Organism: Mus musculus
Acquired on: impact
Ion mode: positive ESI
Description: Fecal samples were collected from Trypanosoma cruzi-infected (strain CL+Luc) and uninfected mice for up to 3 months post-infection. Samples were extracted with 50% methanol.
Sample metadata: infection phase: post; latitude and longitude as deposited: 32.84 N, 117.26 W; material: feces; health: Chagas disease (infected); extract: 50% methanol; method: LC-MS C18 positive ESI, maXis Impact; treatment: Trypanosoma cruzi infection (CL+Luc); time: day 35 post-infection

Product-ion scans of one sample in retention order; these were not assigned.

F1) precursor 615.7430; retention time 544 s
117.097 / 11%
133.091 / 10%
175.136 / 7%
233.180 / 7%
331.214 / 6%
389.253 / 13%
447.292 / 14%
505.334 / 14%
563.370 / 9%
615.741 / 100%

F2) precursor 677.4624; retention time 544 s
87.052 / 31%
89.068 / 54%
117.097 / 86%
133.091 / 69%
175.138 / 67%
177.119 / 42%
233.178 / 32%
674.108 / 41%
674.443 / 100%
674.773 / 32%

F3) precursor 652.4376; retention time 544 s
89.068 / 26%
117.096 / 67%
133.090 / 30%
233.179 / 27%
447.297 / 38%
630.419 / 32%
649.423 / 100%
649.759 / 82%
650.096 / 46%
650.437 / 27%

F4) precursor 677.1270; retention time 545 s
99.087 / 44%
115.081 / 44%
117.098 / 68%
133.091 / 75%
157.125 / 51%
175.140 / 54%
177.118 / 56%
447.295 / 45%
674.109 / 80%
674.446 / 100%

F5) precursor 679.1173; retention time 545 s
117.097 / 10%
133.093 / 9%
175.138 / 7%
177.116 / 6%
447.288 / 7%
676.093 / 9%
676.427 / 8%
676.759 / 5%
677.414 / 8%
679.115 / 100%

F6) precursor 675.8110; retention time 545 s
89.067 / 38%
99.087 / 34%
117.097 / 78%
133.092 / 59%
144.084 / 39%
175.138 / 65%
233.178 / 43%
447.293 / 40%
505.334 / 37%
674.110 / 100%

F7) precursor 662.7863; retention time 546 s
89.067 / 48%
117.097 / 62%
133.093 / 84%
157.127 / 49%
175.139 / 49%
389.251 / 44%
447.293 / 53%
659.429 / 77%
659.765 / 100%
660.101 / 89%

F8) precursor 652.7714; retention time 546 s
117.097 / 21%
175.138 / 10%
389.253 / 10%
447.291 / 11%
505.339 / 12%
649.427 / 67%
649.761 / 100%
650.097 / 46%
650.432 / 24%
650.758 / 11%

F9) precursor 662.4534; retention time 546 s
87.051 / 35%
89.067 / 44%
117.097 / 100%
133.092 / 74%
157.128 / 39%
175.138 / 50%
447.294 / 38%
563.375 / 37%
659.435 / 80%
659.763 / 52%

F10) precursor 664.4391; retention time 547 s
87.051 / 6%
117.098 / 14%
133.091 / 10%
175.136 / 6%
177.116 / 9%
447.289 / 6%
661.753 / 8%
662.090 / 6%
662.742 / 5%
664.440 / 100%

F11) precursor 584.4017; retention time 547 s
175.138 / 27%
299.144 / 70%
301.158 / 100%
389.254 / 30%
447.294 / 29%
461.294 / 21%
493.302 / 18%
505.339 / 34%
563.381 / 20%
582.379 / 24%

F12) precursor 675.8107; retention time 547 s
99.087 / 65%
117.098 / 98%
175.138 / 79%
389.254 / 57%
447.296 / 89%
505.335 / 60%
621.420 / 65%
673.434 / 76%
673.768 / 73%
674.104 / 100%

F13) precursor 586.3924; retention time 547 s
117.098 / 12%
175.139 / 8%
299.142 / 31%
300.148 / 7%
301.159 / 100%
302.160 / 12%
389.255 / 9%
447.293 / 11%
505.334 / 9%
586.391 / 76%

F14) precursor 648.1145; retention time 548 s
87.051 / 55%
89.067 / 57%
117.098 / 100%
133.092 / 72%
175.139 / 65%
447.297 / 65%
505.330 / 49%
644.758 / 65%
645.093 / 78%
645.425 / 55%

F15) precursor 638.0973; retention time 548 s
87.052 / 14%
117.097 / 25%
175.139 / 17%
389.251 / 10%
505.337 / 13%
563.378 / 10%
634.755 / 79%
635.089 / 100%
635.423 / 62%
635.757 / 20%

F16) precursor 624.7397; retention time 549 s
117.098 / 13%
157.127 / 6%
175.139 / 8%
319.141 / 6%
389.255 / 11%
447.293 / 11%
505.339 / 8%
621.410 / 8%
622.033 / 9%
624.738 / 100%

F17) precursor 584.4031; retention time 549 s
117.098 / 48%
299.141 / 84%
301.157 / 100%
389.253 / 48%
447.294 / 45%
581.044 / 30%
581.379 / 37%
581.711 / 37%
582.371 / 44%
582.870 / 38%

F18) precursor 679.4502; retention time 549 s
117.098 / 21%
133.092 / 12%
175.139 / 12%
389.253 / 14%
447.294 / 17%
505.340 / 19%
563.380 / 14%
621.417 / 11%
677.415 / 15%
679.451 / 100%

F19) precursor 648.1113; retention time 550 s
87.052 / 57%
117.097 / 100%
175.140 / 68%
233.179 / 62%
331.212 / 46%
389.257 / 46%
447.293 / 89%
505.333 / 68%
563.374 / 46%
644.755 / 77%

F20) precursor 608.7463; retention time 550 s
117.098 / 74%
175.138 / 74%
233.180 / 46%
313.201 / 57%
389.252 / 85%
447.296 / 100%
505.330 / 65%
563.375 / 44%
605.397 / 51%
605.736 / 69%

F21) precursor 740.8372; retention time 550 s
115.082 / 44%
117.096 / 100%
133.093 / 86%
144.083 / 45%
157.128 / 51%
166.096 / 46%
175.138 / 57%
177.119 / 39%
447.296 / 41%
737.494 / 50%

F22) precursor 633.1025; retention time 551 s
115.082 / 36%
117.098 / 100%
175.138 / 71%
177.118 / 33%
389.251 / 52%
447.295 / 44%
505.332 / 55%
563.374 / 47%
630.079 / 75%
630.418 / 79%

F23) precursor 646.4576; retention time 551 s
117.098 / 78%
175.138 / 84%
389.255 / 70%
447.295 / 100%
505.336 / 86%
563.380 / 87%
643.414 / 65%
644.087 / 77%
644.419 / 70%
644.755 / 92%

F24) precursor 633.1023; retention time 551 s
117.097 / 80%
133.092 / 44%
175.139 / 71%
233.180 / 37%
389.252 / 57%
447.293 / 100%
505.339 / 68%
563.373 / 37%
630.081 / 49%
630.417 / 75%

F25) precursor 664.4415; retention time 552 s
87.052 / 8%
117.097 / 12%
175.139 / 9%
389.253 / 12%
437.239 / 6%
447.297 / 13%
505.332 / 9%
563.379 / 11%
621.417 / 8%
664.442 / 100%

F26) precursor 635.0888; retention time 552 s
117.097 / 12%
175.138 / 7%
389.250 / 10%
447.292 / 14%
505.331 / 8%
563.379 / 8%
621.415 / 6%
632.158 / 8%
632.405 / 12%
635.088 / 100%

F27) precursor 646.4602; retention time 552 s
117.098 / 46%
175.138 / 42%
389.251 / 34%
393.213 / 28%
447.292 / 33%
505.337 / 39%
563.381 / 28%
644.085 / 80%
644.420 / 100%
644.758 / 42%

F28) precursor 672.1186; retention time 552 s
117.098 / 19%
175.138 / 23%
649.430 / 19%
649.765 / 20%
650.098 / 16%
668.759 / 16%
669.102 / 16%
669.433 / 100%
669.935 / 76%
670.437 / 30%

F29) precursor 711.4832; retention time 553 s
89.066 / 69%
99.087 / 52%
115.081 / 46%
117.097 / 100%
133.091 / 64%
144.083 / 45%
157.128 / 57%
175.138 / 73%
708.133 / 54%
708.464 / 85%

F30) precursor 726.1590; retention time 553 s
99.087 / 45%
117.097 / 100%
133.092 / 43%
175.138 / 82%
233.179 / 47%
389.253 / 43%
447.292 / 59%
505.335 / 69%
621.422 / 43%
679.460 / 36%

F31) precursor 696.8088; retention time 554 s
89.067 / 41%
117.096 / 85%
133.092 / 93%
157.128 / 49%
175.138 / 69%
177.118 / 59%
693.456 / 88%
693.788 / 100%
694.121 / 58%
694.463 / 60%

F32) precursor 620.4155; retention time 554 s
117.097 / 12%
133.093 / 7%
175.139 / 9%
389.253 / 12%
447.296 / 11%
505.335 / 7%
563.377 / 8%
595.364 / 6%
617.392 / 6%
620.412 / 100%

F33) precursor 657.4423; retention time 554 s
87.052 / 55%
117.097 / 100%
157.128 / 50%
175.137 / 73%
389.254 / 59%
447.297 / 56%
634.757 / 51%
635.086 / 80%
635.421 / 56%
654.425 / 79%

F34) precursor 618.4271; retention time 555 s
117.097 / 100%
133.092 / 41%
175.138 / 50%
233.180 / 43%
389.254 / 65%
447.292 / 85%
505.334 / 62%
563.377 / 60%
615.405 / 49%
615.741 / 38%

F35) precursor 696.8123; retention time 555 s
87.051 / 45%
99.087 / 49%
115.082 / 56%
117.097 / 100%
133.092 / 76%
175.140 / 73%
177.117 / 60%
233.180 / 42%
693.452 / 66%
693.784 / 93%

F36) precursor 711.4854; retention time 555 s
87.051 / 29%
99.087 / 43%
117.098 / 100%
133.091 / 44%
157.128 / 31%
175.138 / 74%
233.179 / 41%
447.292 / 39%
708.124 / 34%
708.465 / 56%

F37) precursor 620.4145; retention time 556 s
117.097 / 13%
175.139 / 7%
305.160 / 5%
389.252 / 11%
425.264 / 5%
447.294 / 13%
505.337 / 10%
563.372 / 6%
595.372 / 5%
620.412 / 100%

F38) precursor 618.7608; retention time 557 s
117.097 / 100%
157.128 / 41%
175.138 / 44%
331.208 / 40%
389.252 / 76%
447.294 / 98%
505.338 / 76%
563.377 / 43%
615.405 / 64%
615.740 / 55%

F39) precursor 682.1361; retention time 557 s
117.097 / 100%
133.092 / 57%
157.128 / 43%
175.139 / 59%
177.117 / 44%
447.294 / 38%
505.323 / 36%
678.781 / 59%
679.117 / 96%
679.453 / 90%

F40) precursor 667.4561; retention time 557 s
87.051 / 55%
115.083 / 24%
117.097 / 49%
133.091 / 35%
175.139 / 37%
177.118 / 25%
664.106 / 53%
664.439 / 100%
664.771 / 48%
665.112 / 31%

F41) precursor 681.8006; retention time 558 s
89.067 / 61%
117.097 / 100%
133.093 / 79%
157.128 / 66%
175.137 / 73%
447.292 / 66%
505.334 / 57%
678.779 / 69%
679.117 / 64%
679.453 / 89%

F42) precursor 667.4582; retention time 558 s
87.052 / 72%
117.097 / 82%
133.093 / 55%
175.138 / 58%
233.178 / 27%
447.290 / 28%
535.348 / 29%
664.103 / 50%
664.440 / 100%
664.771 / 49%

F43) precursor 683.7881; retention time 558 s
117.098 / 8%
133.093 / 8%
157.128 / 6%
175.137 / 8%
389.252 / 6%
447.295 / 8%
505.330 / 6%
563.377 / 7%
621.417 / 6%
683.787 / 100%

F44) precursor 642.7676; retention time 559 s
117.097 / 66%
175.139 / 45%
389.254 / 37%
447.296 / 57%
505.337 / 37%
620.413 / 38%
639.418 / 65%
639.759 / 88%
640.090 / 55%
640.409 / 100%

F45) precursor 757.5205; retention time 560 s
117.097 / 12%
175.138 / 10%
389.253 / 9%
447.295 / 12%
505.336 / 10%
563.379 / 8%
621.420 / 8%
679.462 / 7%
737.502 / 6%
757.520 / 100%

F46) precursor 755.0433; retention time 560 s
117.097 / 100%
175.139 / 89%
186.131 / 44%
233.180 / 58%
389.253 / 55%
447.295 / 70%
505.336 / 71%
563.376 / 58%
621.419 / 51%
679.463 / 39%

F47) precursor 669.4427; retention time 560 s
87.051 / 7%
117.097 / 18%
133.092 / 9%
175.138 / 11%
389.254 / 10%
447.292 / 11%
505.337 / 9%
563.375 / 10%
621.414 / 8%
669.443 / 100%

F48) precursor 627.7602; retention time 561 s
99.087 / 55%
117.097 / 86%
157.127 / 50%
175.139 / 63%
389.255 / 66%
447.295 / 67%
505.334 / 60%
624.744 / 100%
625.079 / 60%
625.417 / 59%

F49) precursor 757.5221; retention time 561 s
117.097 / 12%
175.139 / 10%
186.129 / 6%
389.253 / 8%
447.295 / 12%
505.337 / 10%
563.378 / 8%
621.420 / 8%
679.463 / 6%
757.521 / 100%

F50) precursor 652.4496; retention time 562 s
117.098 / 100%
133.092 / 48%
175.138 / 63%
447.291 / 69%
505.333 / 67%
563.373 / 54%
621.417 / 43%
649.426 / 88%
649.764 / 67%
650.101 / 45%

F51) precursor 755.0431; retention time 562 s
117.097 / 100%
175.139 / 73%
186.129 / 47%
233.179 / 53%
389.252 / 55%
447.294 / 81%
505.336 / 64%
563.378 / 60%
621.419 / 55%
679.460 / 53%

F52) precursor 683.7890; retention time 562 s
99.088 / 8%
117.098 / 14%
175.138 / 9%
389.254 / 11%
447.296 / 13%
505.338 / 9%
563.379 / 7%
621.415 / 9%
679.464 / 7%
683.788 / 100%

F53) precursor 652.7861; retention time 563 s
117.098 / 100%
133.091 / 62%
175.139 / 76%
389.251 / 74%
447.296 / 97%
505.334 / 75%
563.377 / 66%
639.393 / 51%
649.427 / 45%
649.761 / 45%

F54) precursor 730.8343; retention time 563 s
99.087 / 52%
117.098 / 100%
133.092 / 85%
157.128 / 61%
175.138 / 78%
727.481 / 63%
727.812 / 81%
728.150 / 58%
728.499 / 95%
729.008 / 69%

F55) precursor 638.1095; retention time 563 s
117.098 / 96%
175.138 / 66%
389.252 / 70%
447.292 / 70%
621.416 / 44%
634.752 / 72%
635.092 / 56%
635.414 / 97%
635.662 / 92%
635.913 / 100%

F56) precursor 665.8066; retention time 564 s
117.097 / 22%
175.139 / 16%
389.253 / 19%
447.299 / 20%
505.336 / 18%
563.380 / 18%
621.419 / 16%
663.433 / 89%
663.768 / 100%
664.105 / 68%

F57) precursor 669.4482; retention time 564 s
117.098 / 18%
175.138 / 11%
389.253 / 16%
393.211 / 12%
447.295 / 20%
498.313 / 9%
505.337 / 18%
563.374 / 11%
621.420 / 13%
669.446 / 100%

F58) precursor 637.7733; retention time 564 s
117.097 / 100%
175.139 / 57%
389.250 / 65%
447.297 / 63%
505.336 / 52%
621.418 / 46%
634.754 / 60%
635.086 / 47%
635.413 / 77%
635.664 / 70%

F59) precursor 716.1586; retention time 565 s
99.088 / 37%
117.097 / 81%
133.093 / 76%
157.127 / 40%
175.138 / 65%
177.117 / 38%
233.179 / 44%
712.805 / 85%
713.138 / 100%
713.468 / 60%

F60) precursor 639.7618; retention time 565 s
117.098 / 7%
389.253 / 10%
447.294 / 11%
505.337 / 7%
563.374 / 6%
621.418 / 6%
637.431 / 6%
637.683 / 5%
637.932 / 6%
639.761 / 100%

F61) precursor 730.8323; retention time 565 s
117.098 / 100%
133.091 / 50%
157.128 / 38%
175.138 / 61%
233.180 / 37%
727.140 / 52%
727.478 / 95%
727.811 / 52%
728.148 / 34%
728.497 / 45%

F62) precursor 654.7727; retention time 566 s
117.097 / 13%
133.092 / 7%
175.138 / 8%
389.251 / 18%
447.293 / 21%
476.300 / 8%
505.333 / 15%
563.376 / 15%
621.420 / 12%
654.771 / 100%

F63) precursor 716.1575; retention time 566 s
87.052 / 41%
99.086 / 47%
115.082 / 48%
117.097 / 100%
133.091 / 48%
175.138 / 52%
712.462 / 50%
712.796 / 49%
713.139 / 76%
713.466 / 45%

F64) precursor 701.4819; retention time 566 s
99.088 / 13%
117.098 / 27%
133.092 / 16%
175.138 / 21%
233.178 / 13%
698.125 / 25%
698.456 / 100%
698.796 / 22%
698.954 / 73%
699.457 / 41%

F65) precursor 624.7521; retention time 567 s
117.097 / 6%
133.092 / 5%
175.138 / 5%
389.254 / 12%
403.249 / 4%
447.293 / 11%
505.336 / 11%
563.376 / 7%
621.418 / 7%
624.751 / 100%

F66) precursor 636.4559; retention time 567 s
117.097 / 34%
175.138 / 25%
389.252 / 38%
447.295 / 45%
505.336 / 40%
563.378 / 23%
621.416 / 22%
634.084 / 84%
634.418 / 100%
634.751 / 62%

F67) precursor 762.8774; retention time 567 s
117.097 / 100%
175.138 / 81%
438.291 / 75%
447.295 / 81%
467.313 / 74%
496.334 / 66%
505.334 / 62%
621.421 / 63%
679.460 / 72%
737.502 / 82%

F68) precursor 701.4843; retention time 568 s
117.097 / 36%
133.092 / 17%
157.128 / 18%
175.138 / 27%
389.250 / 15%
447.292 / 15%
698.129 / 24%
698.455 / 100%
698.955 / 62%
699.458 / 28%

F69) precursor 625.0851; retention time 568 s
117.098 / 8%
313.202 / 6%
389.253 / 13%
447.293 / 10%
505.336 / 10%
563.377 / 7%
609.386 / 4%
621.419 / 7%
622.029 / 4%
625.085 / 100%

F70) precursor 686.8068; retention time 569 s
87.052 / 32%
115.082 / 31%
117.097 / 59%
133.092 / 59%
175.139 / 58%
683.449 / 100%
683.786 / 96%
684.124 / 56%
684.966 / 45%
685.210 / 62%

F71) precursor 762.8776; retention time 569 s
117.098 / 100%
175.138 / 88%
409.273 / 57%
447.295 / 65%
467.313 / 82%
505.337 / 60%
563.377 / 58%
621.421 / 73%
679.461 / 61%
737.502 / 69%

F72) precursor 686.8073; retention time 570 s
117.097 / 76%
133.092 / 54%
175.138 / 73%
447.292 / 55%
505.334 / 42%
563.375 / 46%
683.446 / 84%
683.784 / 98%
684.961 / 61%
685.215 / 100%

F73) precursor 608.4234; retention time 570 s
117.096 / 74%
157.129 / 53%
175.138 / 50%
313.201 / 50%
389.254 / 77%
410.258 / 45%
447.292 / 100%
505.336 / 97%
563.378 / 66%
605.400 / 72%

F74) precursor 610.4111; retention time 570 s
117.097 / 9%
175.138 / 6%
389.253 / 10%
391.234 / 4%
447.295 / 11%
468.301 / 4%
505.335 / 9%
507.312 / 5%
563.378 / 5%
610.409 / 100%

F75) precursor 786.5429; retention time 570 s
117.097 / 8%
175.138 / 6%
186.130 / 5%
389.253 / 6%
447.294 / 8%
505.336 / 9%
563.380 / 7%
621.421 / 6%
679.460 / 5%
786.541 / 100%

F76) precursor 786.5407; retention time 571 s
117.097 / 7%
175.138 / 5%
389.254 / 6%
447.296 / 7%
505.336 / 8%
563.377 / 8%
621.421 / 7%
679.459 / 5%
737.502 / 4%
786.542 / 100%

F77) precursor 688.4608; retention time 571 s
117.098 / 9%
133.092 / 6%
389.251 / 7%
447.296 / 8%
505.334 / 7%
563.378 / 6%
621.419 / 6%
679.463 / 6%
685.213 / 6%
688.460 / 100%

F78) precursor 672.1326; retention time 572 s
117.098 / 100%
133.093 / 57%
175.138 / 68%
233.180 / 53%
389.251 / 50%
447.291 / 53%
505.331 / 53%
668.777 / 84%
669.110 / 86%
669.443 / 84%

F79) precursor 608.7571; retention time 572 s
99.087 / 29%
117.097 / 51%
175.139 / 38%
313.202 / 27%
389.254 / 70%
447.295 / 71%
505.337 / 74%
563.380 / 38%
605.399 / 100%
605.736 / 62%

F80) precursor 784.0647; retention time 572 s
117.097 / 32%
175.138 / 28%
447.295 / 37%
505.336 / 30%
563.379 / 28%
621.419 / 29%
780.850 / 98%
781.184 / 100%
781.519 / 79%
781.851 / 32%

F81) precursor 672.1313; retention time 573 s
117.097 / 100%
133.092 / 60%
175.138 / 74%
389.250 / 69%
447.293 / 76%
505.336 / 52%
563.375 / 57%
668.777 / 55%
669.112 / 62%
669.439 / 60%

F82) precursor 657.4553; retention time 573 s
99.087 / 47%
117.097 / 68%
133.093 / 48%
175.138 / 59%
389.254 / 38%
447.294 / 46%
563.380 / 39%
654.100 / 68%
654.436 / 100%
654.770 / 57%

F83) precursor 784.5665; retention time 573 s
117.097 / 42%
175.138 / 36%
389.254 / 36%
447.296 / 39%
505.338 / 38%
621.418 / 35%
780.849 / 73%
781.186 / 100%
781.517 / 81%
781.852 / 44%

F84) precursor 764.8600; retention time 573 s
117.097 / 24%
175.138 / 18%
438.291 / 23%
447.293 / 17%
467.312 / 26%
496.332 / 20%
554.374 / 16%
679.460 / 20%
737.501 / 18%
764.865 / 100%

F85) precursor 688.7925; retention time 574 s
117.097 / 11%
175.138 / 13%
389.253 / 13%
447.294 / 18%
505.336 / 13%
563.379 / 10%
621.418 / 10%
685.210 / 9%
685.715 / 8%
688.792 / 100%

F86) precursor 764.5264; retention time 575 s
117.098 / 15%
175.138 / 13%
409.271 / 13%
438.291 / 17%
447.294 / 16%
467.310 / 14%
496.333 / 15%
737.504 / 14%
761.163 / 14%
764.528 / 100%

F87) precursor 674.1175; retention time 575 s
117.097 / 15%
133.092 / 8%
175.139 / 9%
389.252 / 14%
418.259 / 7%
447.291 / 18%
505.332 / 18%
563.374 / 13%
621.417 / 11%
674.117 / 100%

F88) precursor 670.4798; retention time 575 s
117.097 / 32%
175.138 / 24%
389.253 / 26%
447.294 / 32%
505.330 / 31%
563.372 / 24%
621.413 / 23%
668.103 / 92%
668.440 / 100%
668.775 / 68%

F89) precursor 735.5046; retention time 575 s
89.066 / 35%
99.087 / 43%
117.098 / 74%
133.092 / 40%
175.138 / 62%
177.118 / 36%
732.146 / 65%
732.486 / 100%
732.817 / 51%
733.148 / 34%

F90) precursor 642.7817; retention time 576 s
117.098 / 72%
175.138 / 50%
389.255 / 62%
447.296 / 81%
505.335 / 60%
563.378 / 67%
621.415 / 49%
639.421 / 100%
639.759 / 70%
640.419 / 61%

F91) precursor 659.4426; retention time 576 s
117.097 / 13%
175.139 / 7%
389.254 / 14%
425.267 / 8%
447.296 / 18%
454.289 / 7%
505.337 / 17%
563.379 / 12%
621.423 / 11%
659.443 / 100%

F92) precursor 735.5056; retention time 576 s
115.082 / 38%
117.098 / 82%
133.091 / 59%
157.128 / 42%
175.139 / 57%
177.117 / 33%
731.809 / 56%
732.151 / 91%
732.485 / 100%
732.818 / 41%

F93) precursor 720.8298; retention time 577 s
87.051 / 38%
89.066 / 33%
117.097 / 74%
133.092 / 56%
157.128 / 34%
175.139 / 46%
717.473 / 84%
717.811 / 100%
718.147 / 65%
718.476 / 32%

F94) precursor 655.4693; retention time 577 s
117.097 / 32%
175.138 / 25%
389.255 / 31%
425.266 / 15%
447.296 / 37%
505.338 / 35%
563.380 / 27%
621.418 / 24%
653.429 / 100%
653.763 / 93%

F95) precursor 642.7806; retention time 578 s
117.097 / 70%
175.139 / 66%
389.254 / 81%
447.295 / 100%
505.337 / 63%
563.379 / 60%
609.383 / 40%
621.419 / 57%
639.422 / 71%
640.414 / 41%

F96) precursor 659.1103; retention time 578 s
117.097 / 9%
175.138 / 8%
313.203 / 6%
389.254 / 8%
425.266 / 5%
447.296 / 10%
505.339 / 9%
563.381 / 8%
621.421 / 7%
659.110 / 100%

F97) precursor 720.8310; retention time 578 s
87.051 / 45%
99.087 / 46%
117.097 / 100%
133.092 / 49%
157.129 / 34%
175.138 / 82%
717.139 / 46%
717.476 / 85%
717.807 / 93%
718.139 / 41%

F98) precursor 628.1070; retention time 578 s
117.097 / 81%
175.138 / 89%
389.254 / 77%
391.235 / 54%
447.295 / 100%
505.339 / 82%
563.376 / 65%
621.422 / 53%
624.745 / 67%
625.082 / 75%

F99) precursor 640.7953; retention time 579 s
117.097 / 39%
175.140 / 34%
389.254 / 47%
447.295 / 54%
505.337 / 35%
563.378 / 31%
621.419 / 28%
638.755 / 98%
639.088 / 100%
639.169 / 31%

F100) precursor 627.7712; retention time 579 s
117.098 / 72%
175.138 / 66%
389.254 / 83%
391.231 / 49%
447.294 / 100%
505.334 / 79%
563.380 / 71%
624.408 / 47%
624.752 / 67%
625.085 / 51%

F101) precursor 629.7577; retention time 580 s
117.097 / 6%
389.253 / 7%
391.233 / 5%
447.296 / 9%
505.336 / 7%
563.376 / 6%
621.419 / 5%
627.911 / 5%
628.160 / 7%
629.758 / 100%

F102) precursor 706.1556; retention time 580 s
115.082 / 43%
117.098 / 98%
133.092 / 70%
157.127 / 52%
175.138 / 50%
233.180 / 48%
447.293 / 44%
702.800 / 88%
703.138 / 100%
703.470 / 84%

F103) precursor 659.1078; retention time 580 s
117.097 / 10%
133.091 / 9%
175.138 / 9%
177.118 / 5%
389.256 / 8%
447.295 / 11%
505.340 / 9%
563.380 / 12%
621.417 / 9%
659.109 / 100%

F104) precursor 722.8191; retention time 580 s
87.052 / 7%
117.097 / 11%
175.138 / 11%
389.253 / 7%
447.295 / 12%
505.335 / 11%
563.375 / 10%
621.418 / 10%
679.461 / 7%
722.816 / 100%

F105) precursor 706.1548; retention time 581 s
99.088 / 41%
117.097 / 100%
133.093 / 48%
175.138 / 82%
389.251 / 53%
447.292 / 44%
505.332 / 48%
621.421 / 41%
702.796 / 79%
703.136 / 89%

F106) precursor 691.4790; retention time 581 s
87.051 / 34%
117.097 / 66%
133.091 / 44%
157.128 / 33%
175.138 / 56%
447.289 / 35%
688.124 / 60%
688.459 / 100%
688.793 / 58%
689.124 / 34%

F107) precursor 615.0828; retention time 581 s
117.097 / 5%
175.139 / 5%
389.253 / 8%
417.266 / 5%
447.295 / 9%
463.292 / 4%
475.308 / 4%
505.339 / 10%
563.378 / 7%
615.082 / 100%

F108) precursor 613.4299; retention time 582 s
117.098 / 58%
175.138 / 48%
389.253 / 70%
405.249 / 34%
447.296 / 100%
463.288 / 38%
505.335 / 64%
563.376 / 56%
610.414 / 39%
611.392 / 54%

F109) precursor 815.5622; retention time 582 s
117.097 / 7%
447.295 / 8%
505.337 / 8%
563.378 / 7%
621.421 / 7%
679.463 / 6%
812.894 / 9%
813.229 / 14%
813.562 / 11%
815.563 / 100%

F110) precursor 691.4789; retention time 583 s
115.082 / 44%
117.098 / 89%
157.127 / 43%
175.139 / 71%
389.250 / 51%
447.295 / 65%
505.335 / 65%
687.788 / 43%
688.123 / 77%
688.457 / 100%

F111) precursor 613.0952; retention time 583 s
117.098 / 58%
175.138 / 53%
331.212 / 36%
389.255 / 73%
447.294 / 100%
463.293 / 42%
505.336 / 78%
563.379 / 46%
579.373 / 36%
611.393 / 40%

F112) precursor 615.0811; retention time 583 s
117.097 / 6%
175.138 / 4%
389.253 / 7%
405.250 / 4%
446.288 / 4%
447.293 / 10%
475.307 / 5%
505.336 / 7%
563.381 / 6%
615.082 / 100%

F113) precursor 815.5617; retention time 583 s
117.097 / 7%
389.254 / 7%
447.295 / 9%
505.337 / 8%
563.379 / 8%
621.419 / 8%
812.891 / 11%
813.229 / 16%
813.563 / 12%
815.563 / 100%

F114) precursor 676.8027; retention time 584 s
117.098 / 76%
175.138 / 50%
447.296 / 35%
673.450 / 67%
673.784 / 86%
673.954 / 58%
674.113 / 52%
674.206 / 70%
674.456 / 100%
674.709 / 53%

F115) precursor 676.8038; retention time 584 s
117.097 / 73%
175.138 / 68%
447.292 / 61%
505.338 / 58%
673.448 / 77%
673.782 / 90%
673.955 / 55%
674.208 / 95%
674.454 / 100%
674.709 / 60%

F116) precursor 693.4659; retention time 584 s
117.097 / 13%
133.092 / 7%
175.139 / 10%
389.248 / 13%
447.292 / 15%
505.331 / 16%
563.375 / 14%
621.415 / 11%
679.458 / 10%
693.465 / 100%

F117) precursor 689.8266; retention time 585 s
117.097 / 51%
175.138 / 32%
389.250 / 34%
447.291 / 51%
505.332 / 47%
563.371 / 37%
679.459 / 27%
687.452 / 100%
687.786 / 96%
688.121 / 90%

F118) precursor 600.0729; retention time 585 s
115.082 / 3%
117.097 / 5%
389.255 / 6%
419.264 / 5%
447.294 / 8%
477.307 / 4%
505.336 / 6%
563.375 / 4%
593.391 / 4%
600.071 / 100%
